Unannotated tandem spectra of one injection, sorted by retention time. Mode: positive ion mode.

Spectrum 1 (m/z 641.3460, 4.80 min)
454.1254 : 4.2 | 510.1869 : 9.9 | 511.1892 : 8.4 | 512.1922 : 11.9 | 567.2521 : 4.0 | 568.2548 : 11.4
622.3126 : 6.2 | 623.3143 : 4.9 | 624.3182 : 100.0 | 641.3442 : 14.5

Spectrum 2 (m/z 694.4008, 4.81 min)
74.0974 : 12.5 | 184.0724 : 35.8 | 579.5344 : 26.4 | 621.3019 : 7.8 | 661.2706 : 9.4 | 661.5269 : 95.2
694.3956 : 100.0

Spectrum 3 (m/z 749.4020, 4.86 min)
87.0563 : 8.2 | 129.1020 : 60.1 | 184.0723 : 28.4 | 465.3444 : 6.1 | 643.2887 : 18.0 | 701.5580 : 6.9
719.2718 : 22.9 | 719.5653 : 100.0 | 737.2831 : 11.4 | 749.3998 : 67.6

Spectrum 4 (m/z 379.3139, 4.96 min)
128.0640 : 5.0 | 149.0238 : 45.0 | 177.0454 : 5.9 | 195.0208 : 38.2 | 195.0553 : 21.5 | 205.0875 : 4.2
209.0805 : 4.2 | 219.0574 : 57.1 | 219.0792 : 6.5 | 237.0668 : 9.0 | 275.0185 : 7.3 | 275.1251 : 9.7
279.0947 : 87.2 | 279.1444 : 22.1 | 279.2018 : 4.9 | 292.9822 : 10.0 | 296.1724 : 10.1 | 379.3165 : 100.0

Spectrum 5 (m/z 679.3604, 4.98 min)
59.0627 : 14.6 | 625.4087 : 2.9 | 670.4662 : 10.8 | 679.3628 : 100.0

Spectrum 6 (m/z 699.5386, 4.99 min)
184.0729 : 25.8 | 679.3604 : 100.0 | 699.5395 : 58.7

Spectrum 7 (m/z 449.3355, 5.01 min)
59.0628 : 100.0 | 385.3428 : 5.1 | 417.3707 : 8.1 | 427.3602 : 5.8 | 445.3658 : 28.7 | 449.3356 : 63.4

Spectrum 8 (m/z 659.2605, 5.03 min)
385.2954 : 3.4 | 621.3112 : 3.8 | 625.3297 : 4.0 | 625.4075 : 67.7 | 642.4335 : 33.1 | 643.2951 : 5.5
659.2639 : 100.0

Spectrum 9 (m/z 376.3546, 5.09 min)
123.1159 : 1.9 | 256.9676 : 3.8 | 267.2714 : 2.2 | 274.9777 : 5.6 | 292.9854 : 4.8 | 335.0451 : 1.2
341.2426 : 2.5 | 341.2693 : 1.9 | 341.3037 : 10.7 | 359.3120 : 4.4 | 376.3550 : 100.0

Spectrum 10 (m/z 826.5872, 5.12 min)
184.0727 : 24.3 | 549.4855 : 3.4 | 717.5499 : 17.5 | 808.5818 : 83.6 | 826.5892 : 100.0

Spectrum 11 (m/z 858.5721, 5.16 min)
59.0625 : 3.8 | 514.4592 : 80.9 | 638.4512 : 85.8 | 697.5242 : 93.3 | 800.5751 : 8.1 | 858.5757 : 100.0

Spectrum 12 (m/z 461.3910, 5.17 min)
71.0639 : 4.5 | 131.0915 : 15.1 | 135.0805 : 4.1 | 137.0945 : 10.3 | 163.0728 : 9.0 | 177.0920 : 26.6
179.1147 : 16.5 | 191.1431 : 7.3 | 198.9694 : 14.9 | 216.9763 : 33.7 | 236.2355 : 19.7 | 258.0605 : 5.7
276.0562 : 8.8 | 373.3141 : 6.8 | 387.3594 : 6.9 | 411.3605 : 10.7 | 419.3495 : 18.0 | 429.3704 : 100.0

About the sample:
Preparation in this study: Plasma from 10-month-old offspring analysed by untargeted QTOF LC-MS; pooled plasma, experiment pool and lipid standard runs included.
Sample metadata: run type: pooled QC
Study: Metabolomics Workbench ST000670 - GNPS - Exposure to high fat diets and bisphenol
